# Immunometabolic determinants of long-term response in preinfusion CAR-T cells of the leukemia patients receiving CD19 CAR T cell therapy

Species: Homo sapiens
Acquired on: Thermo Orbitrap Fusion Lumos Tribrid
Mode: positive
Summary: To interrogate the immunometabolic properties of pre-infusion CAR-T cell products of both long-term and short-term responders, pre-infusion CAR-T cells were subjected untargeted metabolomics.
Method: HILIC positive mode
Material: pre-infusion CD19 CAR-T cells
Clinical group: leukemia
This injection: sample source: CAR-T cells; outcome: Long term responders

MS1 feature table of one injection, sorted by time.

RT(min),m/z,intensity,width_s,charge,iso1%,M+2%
0.89,386.2090,4.8e5,2,-,-,-
0.89,317.1511,4.5e5,6,-,-,-
0.89,313.1201,3.8e5,3,-,-,-
0.89,312.3264,3.7e5,3,-,-,-
0.89,385.3471,3.0e5,6,-,-,-
0.89,303.2321,2.7e5,4,-,-,-
0.89,547.3996,2.6e5,4,-,-,-
0.90,350.3265,1.6e6,3,-,-,-
0.90,627.9653,1.2e6,2,-,-,-
0.90,163.1481,1.1e6,5,-,-,-
0.90,569.9235,1.0e6,3,-,-,-
0.90,333.3002,9.6e5,3,-,-,-
0.90,168.9775,9.1e5,2,-,-,-
0.90,656.9864,6.9e5,3,-,-,-
0.90,181.1588,6.4e5,5,-,-,-
0.90,227.1642,5.8e5,4,-,-,-
0.90,303.3050,5.3e5,3,-,-,-
0.90,170.1539,5.1e5,5,-,-,-
0.90,259.1693,4.9e5,5,-,-,-
0.90,509.3242,4.9e5,3,-,-,-
0.90,376.2591,4.8e5,3,-,-,-
0.90,289.1450,4.6e5,6,-,-,-
0.90,202.1153,4.3e5,3,-,-,-
0.90,149.1325,3.8e5,7,-,-,-
0.90,706.4529,3.7e5,2,-,-,-
0.90,128.1069,3.7e5,9,-,-,-
0.90,237.1850,3.6e5,8,-,-,-
0.90,240.2324,3.2e5,4,-,-,-
0.90,133.1011,3.1e5,7,-,-,-
0.90,629.3534,3.1e5,6,-,-,-
0.90,268.2635,3.0e5,5,-,-,-
0.90,318.1913,2.9e5,5,-,-,-
0.90,577.5189,2.8e5,7,-,-,-
0.90,161.0960,2.0e5,4,-,-,-
0.90,273.2212,1.9e5,4,-,-,-
0.91,161.0821,1.6e6,3,-,-,-
0.91,431.3926,1.1e6,5,-,-,-
0.91,598.9446,9.0e5,3,-,-,-
0.91,269.1648,9.0e5,4,-,-,-
0.91,112.0505,6.5e5,2,-,-,-
0.91,540.9027,6.4e5,3,2,62,-
0.92,491.3740,1.4e6,3,2,51,-
0.92,377.3261,1.3e6,4,-,-,-
0.92,401.3415,1.1e6,5,-,-,-
0.92,410.3741,1.0e6,3,-,-,-
0.92,550.3583,9.3e5,3,-,-,-
0.92,322.2954,8.1e5,3,-,-,-
0.92,305.2688,8.1e5,4,-,-,-
0.92,282.2791,7.9e5,5,-,-,-
0.92,247.0746,6.4e5,6,-,-,-
0.92,511.8812,5.8e5,5,2,51,-
0.92,131.0855,3.7e5,5,-,-,-
0.92,147.1169,3.5e5,7,-,-,-
0.93,359.3156,1.5e6,4,-,-,-
0.93,212.2009,1.4e6,4,-,-,-
0.93,308.2796,1.1e6,3,-,-,-
0.93,291.2532,1.1e6,3,-,-,-
0.93,307.2997,9.8e5,3,-,-,-
0.93,515.3213,7.3e5,3,-,-,-
0.93,380.3368,6.6e5,5,-,-,-
0.93,317.2840,6.3e5,4,-,-,-
0.93,380.3524,5.3e5,5,-,-,-
0.93,363.3106,5.1e5,7,-,-,-
0.93,355.3203,4.5e5,4,-,-,-
0.93,482.8605,4.3e5,2,-,-,-
0.93,337.3110,4.3e5,5,-,-,-
0.93,309.3154,3.4e5,2,-,-,-
0.93,480.4258,2.8e5,2,-,-,-
0.93,197.1172,2.6e5,8,-,-,-
0.94,326.3055,1.5e6,3,-,-,-
0.94,109.1011,1.1e6,7,-,-,-
0.94,439.1917,1.1e6,4,1,28,-
0.94,257.0574,1.0e6,3,-,-,-
0.94,421.3524,8.9e5,3,-,-,-
0.94,332.2796,8.5e5,2,-,-,-
0.94,135.1167,8.5e5,6,-,-,-
0.94,80.0494,8.5e5,13,-,-,-
0.94,307.2635,7.8e5,2,-,-,-
0.94,81.0698,7.3e5,9,-,-,-
0.94,214.1105,7.1e5,6,-,-,-
0.94,458.3477,7.1e5,3,-,-,-
0.94,277.2373,6.5e5,3,-,-,-
0.94,256.2271,6.3e5,7,-,-,-
0.94,274.0838,6.1e5,2,-,-,-
0.94,364.1436,6.1e5,7,-,-,-
0.94,452.3948,5.2e5,3,-,-,-
0.94,210.1852,5.1e5,4,-,-,-
0.94,123.1168,4.1e5,9,-,-,-
0.94,124.0520,4.0e5,5,-,-,-
0.94,462.3535,3.7e5,3,-,-,-
0.94,297.2427,3.6e5,7,-,-,-
0.94,414.3213,2.9e5,4,-,-,-
0.95,321.2636,1.4e6,3,-,-,-
0.95,191.1795,1.4e6,4,-,-,-
0.95,424.3633,1.3e6,3,1,22,-
0.95,193.1587,1.3e6,5,-,-,-
0.95,393.3207,1.1e6,3,-,-,-
0.95,175.1481,1.1e6,5,-,-,-
0.95,211.1693,1.0e6,9,-,-,-
0.95,338.2902,9.8e5,4,-,-,-
0.95,519.3164,9.5e5,3,-,-,-
0.95,299.2584,9.5e5,2,-,-,-
0.95,301.2891,8.7e5,3,-,-,-
0.95,500.2440,7.7e5,3,-,-,-
0.95,496.4208,6.8e5,3,-,-,-
0.95,628.1839,6.6e5,3,-,-,-
0.95,225.1850,5.8e5,2,-,-,-
0.95,111.0804,5.4e5,10,-,-,-
0.95,417.3360,4.7e5,2,-,-,-
0.95,348.3106,4.6e5,3,-,-,-
0.95,161.1324,4.6e5,3,-,-,-
0.95,790.5880,4.3e5,3,-,-,-
0.95,524.4515,3.9e5,2,-,-,-
0.95,207.1744,3.9e5,2,-,-,-
0.95,255.1492,3.7e5,5,-,-,-
0.95,189.1638,3.3e5,4,-,-,-
0.96,296.2585,1.2e6,3,-,-,-
0.97,379.3053,1.2e6,3,-,-,-
0.97,201.0695,2.9e5,8,-,-,-
0.97,184.1697,2.5e5,5,-,-,-
0.97,178.2841,1.1e6,2,-,-,-
0.97,301.2013,1.0e6,4,-,-,-
0.97,266.2115,8.9e5,2,-,-,-
0.97,227.0928,7.6e5,6,-,-,-
0.97,365.2893,7.1e5,4,-,-,-
0.97,126.1025,5.9e5,5,-,-,-
0.97,568.4776,5.3e5,2,-,-,-
0.97,343.1880,5.2e5,2,-,-,-
0.97,153.1134,4.0e5,2,-,-,-
0.97,215.1201,4.0e5,4,-,-,-
0.97,133.0647,3.6e5,6,-,-,-
0.97,217.1196,2.4e5,4,-,-,-
0.98,161.0821,1.5e6,3,-,-,-
0.98,179.0928,1.5e6,2,-,-,-
0.98,202.1085,1.3e6,10,-,-,-
0.98,397.2009,1.3e6,3,-,-,-
0.98,149.0822,1.2e6,2,-,-,-
0.98,175.0977,1.0e6,2,-,-,-
0.98,112.0868,9.8e5,3,-,-,-
0.98,96.0681,8.8e5,2,-,-,-
0.98,96.0556,7.4e5,2,-,-,-
0.98,125.0709,7.2e5,2,-,-,-
0.98,115.0501,6.8e5,2,-,-,-
0.98,109.0760,6.4e5,4,-,-,-
0.98,76.0393,6.1e5,2,-,-,-
0.98,148.0870,6.0e5,2,-,-,-
0.98,540.4470,5.8e5,2,-,-,-
0.98,167.0927,4.6e5,2,-,-,-
0.98,181.1084,4.2e5,2,-,-,-
0.98,72.0443,4.1e5,2,-,-,-
0.98,166.0974,3.7e5,2,-,-,-
0.98,141.0657,3.0e5,2,-,-,-
0.99,295.1178,1.5e6,3,-,-,-
0.99,546.3999,1.4e6,2,1,40,-
0.99,423.3318,8.8e5,2,-,-,-
0.99,369.2635,6.0e5,2,-,-,-
0.99,254.2116,6.0e5,4,-,-,-
0.99,179.1067,3.6e5,5,-,-,-
0.99,283.1753,3.5e5,3,-,-,-
0.99,271.1548,3.4e5,9,-,-,-
1.00,215.1278,1.5e6,2,-,-,-
1.00,437.1936,1.5e6,3,-,-,-
1.00,107.0855,1.2e6,5,-,-,-
1.00,120.0888,1.1e6,3,-,-,-
1.00,299.2695,1.0e6,2,-,-,-
1.00,460.2694,9.1e5,2,-,-,-
1.00,280.2636,9.1e5,3,-,-,-
1.00,333.2792,8.1e5,7,-,-,-
1.00,103.0753,7.5e5,2,-,-,-
1.00,121.0640,6.5e5,3,-,-,-
1.00,137.0959,6.0e5,2,-,-,-
1.00,207.1590,5.7e5,2,-,-,-
1.00,351.2895,5.3e5,5,-,-,-
1.00,446.2532,4.9e5,2,-,-,-
1.00,684.5615,4.7e5,2,-,-,-
1.00,255.1236,4.3e5,3,-,-,-
1.00,349.2738,4.2e5,6,-,-,-
1.00,263.2370,4.0e5,5,-,-,-
1.00,106.0651,3.6e5,6,-,-,-
1.00,132.1018,2.5e5,7,-,-,-
1.01,123.0804,1.6e6,4,-,-,-
1.01,558.4211,1.5e6,2,-,-,-
1.01,678.4737,1.4e6,5,1,46,-
1.01,630.4785,1.3e6,2,-,-,-
1.01,288.2534,1.2e6,2,-,-,-
1.01,552.4105,1.1e6,2,-,-,-
1.01,702.5370,1.1e6,2,-,-,-
1.01,339.2894,1.1e6,2,-,-,-
1.01,171.1491,1.0e6,3,-,-,-
1.01,602.4474,8.2e5,2,-,-,-
1.01,371.2793,7.8e5,2,-,-,-
1.01,297.1335,7.7e5,3,-,-,-
1.01,97.0647,7.7e5,10,-,-,-
1.01,121.1012,7.4e5,9,-,-,-
1.01,200.1645,7.0e5,8,-,-,-
1.01,388.3422,6.8e5,2,-,-,-
1.01,400.3058,6.6e5,3,-,-,-
1.01,169.0859,5.2e5,4,-,-,-
1.01,115.0753,4.8e5,7,-,-,-
1.01,364.2846,4.8e5,5,-,-,-
